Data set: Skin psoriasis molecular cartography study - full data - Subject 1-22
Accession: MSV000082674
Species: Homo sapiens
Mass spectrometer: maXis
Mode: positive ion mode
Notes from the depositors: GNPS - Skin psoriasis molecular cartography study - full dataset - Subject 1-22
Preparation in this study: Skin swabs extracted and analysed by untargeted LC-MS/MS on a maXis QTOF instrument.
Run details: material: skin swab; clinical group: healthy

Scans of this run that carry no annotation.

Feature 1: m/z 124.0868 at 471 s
mz, intensity
124.087, 1000
124.037, 106

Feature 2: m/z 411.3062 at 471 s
mz, intensity
411.308, 1000
395.368, 57
97.066, 36
305.163, 36
292.308, 33
101.065, 32
153.088, 30
147.925, 29
311.276, 28
275.264, 27
393.358, 27
281.096, 25
153.068, 24
215.173, 24
354.264, 23
215.118, 23
295.156, 23
169.100, 21
195.096, 21
159.117, 20
188.151, 19
259.043, 19
205.118, 19
349.030, 18
191.177, 17
270.103, 17
166.061, 16
275.109, 16
106.062, 16
275.028, 16
286.134, 16
221.230, 15
290.257, 14
353.267, 14
287.273, 12
175.165, 10

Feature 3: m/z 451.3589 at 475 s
mz, intensity
189.166, 1000
177.166, 950
391.337, 548
247.170, 458
201.164, 408
135.115, 397
175.146, 374
137.094, 363
163.160, 352
307.228, 346
177.094, 330
413.261, 302
187.149, 291
435.243, 285
95.080, 279
171.118, 279
263.117, 274
289.135, 268
269.229, 251
202.161, 246
259.224, 246
261.178, 240
333.093, 229
187.063, 218
351.827, 212
255.211, 201
225.156, 190
391.304, 190
430.392, 190
392.336, 184
394.342, 173
435.314, 173
262.767, 168
348.303, 151
323.105, 101
225.086, 84

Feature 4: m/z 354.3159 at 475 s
mz, intensity
354.321, 1000
331.302, 918
313.296, 217
332.312, 162
349.323, 76
95.014, 62
295.278, 60
314.290, 59
333.308, 57
161.096, 42
247.205, 40
115.041, 31
230.141, 31
275.236, 28
350.313, 27
117.078, 24
89.042, 24
135.079, 23
128.094, 23
117.069, 22
352.217, 22
257.233, 22
165.126, 20
113.079, 20
127.091, 20
146.112, 20
247.141, 20
193.146, 19
207.125, 19

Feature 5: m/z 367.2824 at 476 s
mz, intensity
367.282, 1000
139.146, 108
239.132, 108
247.241, 94
179.075, 86
113.062, 84
173.119, 79
235.169, 73
365.332, 68
95.085, 65
219.220, 65
315.221, 63
365.206, 60
364.779, 53
297.257, 52
311.266, 44
329.129, 18

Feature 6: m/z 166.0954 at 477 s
mz, intensity
166.097, 1000
124.087, 130
111.073, 74
116.973, 65
137.830, 64
148.084, 47
125.090, 39
108.042, 31

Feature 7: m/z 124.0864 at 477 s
mz, intensity
124.087, 1000
84.047, 20

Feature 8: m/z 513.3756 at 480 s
mz, intensity
513.375, 1000
115.113, 210
173.154, 142
175.140, 107
231.199, 107
214.153, 81
371.246, 80
116.116, 72
81.032, 56
511.271, 50
123.041, 49
185.139, 48
233.212, 47
169.125, 45
329.184, 45
291.223, 43
233.181, 41
117.091, 41
511.335, 40
91.078, 38
191.181, 34
197.119, 34
343.172, 34
451.355, 34
102.090, 34
176.136, 34
265.144, 34
173.075, 33
247.234, 33
249.206, 33
276.866, 33
445.304, 33
141.091, 32
171.144, 32
226.111, 32
255.161, 32

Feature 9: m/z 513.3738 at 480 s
mz, intensity
513.377, 1000
173.151, 154
115.109, 80
81.032, 73
233.178, 71
117.091, 68
101.096, 61
429.279, 54
232.201, 40
231.193, 39
247.194, 38
381.728, 36
272.193, 32
311.208, 29
115.074, 28
177.153, 28
253.195, 28
502.362, 26
511.156, 26
322.232, 24
179.067, 24
405.320, 24
278.191, 23
226.003, 22
273.168, 22
358.159, 22
430.269, 21
331.206, 21
471.102, 20
380.287, 19
493.387, 19
327.171, 18
497.414, 18
291.241, 18
311.180, 18
265.140, 18

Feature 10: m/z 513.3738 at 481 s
mz, intensity
513.375, 1000
173.151, 130
231.194, 93
115.111, 67
213.112, 64
389.239, 58
429.282, 50
365.298, 47
227.092, 43
414.272, 43
247.086, 42
384.279, 41
123.079, 40
345.127, 40
251.126, 40
422.233, 40
117.086, 37
511.388, 37
244.070, 34
289.230, 34
291.231, 34
311.209, 34
365.204, 33
292.254, 32
181.049, 31
307.244, 31
445.306, 31
295.219, 30
443.284, 30
249.202, 30
180.080, 28
321.205, 28
251.081, 28
495.408, 28
371.235, 27
390.243, 26

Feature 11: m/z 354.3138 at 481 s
mz, intensity
331.302, 1000
354.318, 933
332.307, 191
313.292, 188
147.083, 68
349.316, 61
314.291, 57
131.089, 34
95.013, 32
121.069, 27
333.294, 27
295.280, 26
350.314, 26
98.104, 25
267.241, 24
171.070, 24
219.183, 23
248.245, 23
230.134, 21
135.084, 21
157.154, 21
245.235, 21
75.022, 20

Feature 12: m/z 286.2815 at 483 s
mz, intensity
286.285, 1000
103.075, 486
149.131, 437
89.064, 419
164.122, 356
96.928, 320
158.051, 320
195.174, 306
210.977, 288
131.111, 284
284.328, 248
270.178, 221
280.910, 212
153.133, 207
125.095, 171
258.113, 162
163.147, 126

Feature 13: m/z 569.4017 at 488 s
mz, intensity
569.402, 1000
284.156, 33
405.312, 33
259.050, 29
511.321, 26
314.275, 25
566.583, 25
174.157, 25
237.111, 25
522.306, 25
312.299, 24
311.292, 23
161.130, 22
369.288, 22
170.147, 22
567.257, 21
193.082, 21
296.203, 21
566.637, 21
339.283, 20
351.213, 20
541.183, 20
309.153, 20
282.268, 19
117.090, 19
101.092, 18
325.118, 18
331.221, 18
281.214, 17
510.411, 16
211.040, 16
290.237, 16
565.571, 15
567.392, 13
553.535, 13
567.294, 12

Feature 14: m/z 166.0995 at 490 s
mz, intensity
166.097, 1000
124.088, 167
148.087, 104
125.081, 50

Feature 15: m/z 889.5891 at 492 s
mz, intensity
889.584, 1000
171.139, 65
311.303, 57
291.211, 54
745.473, 54
115.074, 51
746.490, 51
133.089, 45
249.181, 45
161.118, 43
356.329, 41
887.604, 39
172.146, 36
413.208, 36
315.216, 34
295.189, 33
198.864, 33
886.494, 33
90.061, 32
233.173, 31
411.336, 31
428.206, 30
869.711, 29
215.176, 28
244.127, 28
382.251, 28
669.435, 28
313.117, 28
164.113, 27
273.202, 27
763.460, 27
506.322, 26
814.642, 26
844.991, 26
887.695, 26
451.328, 25

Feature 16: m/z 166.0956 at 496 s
mz, intensity
166.096, 1000
124.087, 527
125.073, 112
150.091, 68

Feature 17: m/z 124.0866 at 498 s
mz, intensity
124.087, 1000
123.090, 61
124.032, 45
123.955, 8

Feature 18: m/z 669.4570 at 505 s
mz, intensity
669.455, 1000
467.385, 70
563.919, 63
173.114, 61
399.225, 57
239.235, 56
118.085, 47
169.040, 46
219.097, 43
184.887, 42
411.362, 41
108.086, 36
190.899, 36
278.151, 36
177.110, 36
114.069, 35
230.166, 35
295.190, 35
407.363, 35
535.414, 35
582.377, 35
253.141, 34
285.157, 34
311.298, 33
355.065, 33
323.329, 32
214.028, 31
481.342, 31
111.060, 30
331.211, 29
505.326, 29
395.220, 29
207.103, 28
427.353, 27
539.328, 27
228.022, 26

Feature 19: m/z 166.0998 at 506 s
mz, intensity
124.086, 1000
148.087, 273
125.072, 236

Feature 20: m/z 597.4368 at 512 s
mz, intensity
597.431, 1000
173.154, 46
117.090, 22
278.269, 20
303.834, 19
181.098, 18
91.055, 16
115.079, 15
145.101, 15
191.177, 15
560.472, 14
349.119, 14
441.314, 14
347.277, 14
249.098, 13
295.183, 13
199.122, 13
281.110, 13
195.116, 13
222.968, 13
382.393, 12
595.409, 12
261.135, 12
410.362, 12
429.280, 12
411.177, 11
463.372, 11
454.323, 11
483.358, 11
579.545, 11
231.197, 10
310.299, 10
559.367, 10
259.113, 10
297.157, 10
423.355, 10

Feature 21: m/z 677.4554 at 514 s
mz, intensity
677.456, 1000
167.103, 105
497.384, 104
234.170, 96
110.072, 89
602.255, 85
619.443, 82
657.492, 82
675.481, 82
231.155, 81
379.250, 80
369.190, 76
221.118, 74
513.351, 74
181.109, 72
631.350, 72
266.113, 68
399.201, 68
371.244, 62
674.489, 62
264.163, 61
411.351, 58
430.104, 58
130.155, 57
357.175, 57
420.238, 53
665.443, 52
101.095, 51
205.195, 51
660.222, 51
673.510, 51
418.240, 50
491.423, 50
589.480, 50
269.271, 48
502.390, 47

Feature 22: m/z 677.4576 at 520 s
mz, intensity
677.459, 1000
675.479, 86
175.133, 83
261.105, 62
497.372, 58
355.220, 52
115.113, 51
593.995, 48
511.362, 47
256.146, 41
111.088, 40
220.123, 40
101.072, 39
509.106, 38
241.153, 36
267.116, 36
579.408, 36
675.394, 35
100.081, 35
232.140, 33
113.096, 33
223.090, 33
179.105, 32
201.116, 32
367.265, 31
203.126, 30
233.174, 30
239.143, 30
315.201, 30
369.269, 30
500.453, 30
117.054, 30
255.163, 30
113.062, 29
265.132, 29
314.164, 29

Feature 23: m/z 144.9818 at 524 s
mz, intensity
104.045, 1000
121.966, 1000
144.981, 912
85.038, 139
84.042, 24

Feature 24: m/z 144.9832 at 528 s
mz, intensity
144.980, 1000
104.050, 493
121.966, 395
103.957, 153
103.050, 144
123.962, 118
131.966, 115

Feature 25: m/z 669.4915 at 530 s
mz, intensity
669.490, 1000
173.152, 23
300.832, 19
99.082, 17
195.110, 17
107.087, 16
231.192, 16
272.182, 14
377.225, 14
185.131, 14
449.279, 13
258.838, 13
233.182, 12
470.336, 12
443.241, 12
181.089, 12
429.300, 12
469.319, 12
175.132, 11
667.485, 11
373.217, 11
371.236, 11
640.758, 11
174.163, 11
266.148, 11
295.966, 11
184.097, 10
387.232, 10
436.728, 10
369.266, 10
438.151, 10
539.415, 10
635.488, 10
448.300, 10
526.988, 10
653.419, 10

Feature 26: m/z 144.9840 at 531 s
mz, intensity
144.981, 1000
121.965, 761
104.045, 329
85.042, 190
103.955, 181
86.057, 106
121.996, 25

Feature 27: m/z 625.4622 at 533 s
mz, intensity
625.464, 1000
622.032, 160
623.036, 71
331.950, 14
541.015, 12
247.919, 10
129.052, 9
317.188, 9
289.950, 9
459.439, 9
623.410, 9
425.282, 8
229.198, 8
95.083, 8
179.104, 8
151.068, 8
248.914, 8
333.952, 8
413.982, 8
311.937, 8
540.008, 8
413.404, 7
225.095, 7
316.950, 7
266.170, 7
168.130, 7
386.229, 6
399.284, 6
582.981, 6
622.403, 6
265.156, 6
191.897, 6
420.055, 6
276.162, 6
291.961, 6
618.398, 6

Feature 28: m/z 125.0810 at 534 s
mz, intensity
83.061, 1000

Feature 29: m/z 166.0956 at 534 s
mz, intensity
166.098, 1000
124.086, 385
125.070, 38
82.025, 31
137.967, 16

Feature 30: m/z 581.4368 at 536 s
mz, intensity
581.439, 1000
579.548, 27
337.165, 13
263.229, 12
324.300, 12
325.151, 12
133.102, 12
282.276, 12
241.179, 10
143.070, 10
235.125, 10
381.268, 10
298.286, 10
179.112, 10
389.193, 9
533.416, 9
521.337, 9
394.190, 8
226.987, 8
296.293, 8
327.183, 8
411.342, 8
536.514, 8
309.120, 8
448.266, 8
565.439, 8
379.205, 7
164.917, 7
445.366, 7
563.549, 6
314.277, 6
385.193, 6
325.295, 6
535.518, 6
403.201, 6
469.302, 6

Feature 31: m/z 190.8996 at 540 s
mz, intensity
173.026, 1000
190.898, 860
121.078, 628
150.101, 581

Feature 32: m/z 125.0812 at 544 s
mz, intensity
84.039, 1000

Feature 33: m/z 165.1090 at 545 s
mz, intensity
165.113, 1000
124.088, 481
107.062, 168
125.086, 96
137.105, 79
142.971, 79
149.081, 74
148.089, 60
128.096, 50
125.071, 40

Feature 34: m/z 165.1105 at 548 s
mz, intensity
165.113, 1000
124.088, 666
125.075, 146
149.094, 113
107.061, 73
121.084, 62

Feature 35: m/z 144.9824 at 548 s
mz, intensity
144.980, 1000
121.967, 931
104.046, 631
131.963, 168
85.041, 109
123.967, 63
129.035, 58
103.952, 38
103.049, 37

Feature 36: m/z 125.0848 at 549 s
mz, intensity
125.086, 1000
83.062, 40
97.079, 35

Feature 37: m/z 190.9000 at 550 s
mz, intensity
189.065, 1000
130.021, 970
172.127, 823
151.059, 676
151.081, 353
107.056, 294

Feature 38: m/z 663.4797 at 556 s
mz, intensity
663.478, 1000
497.380, 85
499.377, 37
661.491, 37
498.384, 27
117.091, 21
97.064, 18
126.062, 16
209.077, 15
371.277, 13
497.261, 13
267.123, 12
373.273, 12
210.053, 12
602.685, 11
439.203, 10
558.230, 10
593.471, 10
661.319, 10
485.333, 9
547.356, 9
619.475, 9
351.184, 9
353.299, 9
495.258, 9
519.359, 9
271.107, 9
330.196, 9
329.160, 8
422.234, 8
569.552, 8
498.255, 8
196.098, 8
576.480, 8
321.197, 7
241.133, 7

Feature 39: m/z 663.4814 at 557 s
mz, intensity
663.481, 1000
497.386, 58
439.210, 19
659.532, 17
498.392, 13
499.397, 12
99.120, 12
239.116, 11
275.191, 10
659.618, 9
259.243, 8
363.173, 8
661.499, 8
197.118, 7
521.383, 7
292.217, 7
661.360, 7
200.049, 7
626.315, 7
661.410, 7
495.266, 7
534.736, 7
394.232, 6
363.219, 6
457.433, 6
500.384, 6
647.449, 6
309.168, 6
551.357, 6
608.418, 6
651.421, 6

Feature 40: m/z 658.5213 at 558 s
mz, intensity
497.383, 1000
498.392, 250
655.436, 192
656.430, 171
127.115, 108
445.277, 107
461.290, 107
499.384, 99
460.301, 88
371.276, 87
447.295, 70
446.275, 66
403.224, 64
99.112, 53
478.985, 48
323.028, 40
397.383, 40
327.257, 39
256.904, 38
369.201, 37
655.361, 34
339.188, 33
629.578, 33
175.139, 32
255.135, 32
489.394, 32
296.293, 31
493.252, 31
587.499, 31
655.567, 31
495.398, 30
599.424, 30
575.008, 27
601.454, 27
361.212, 25
417.240, 24
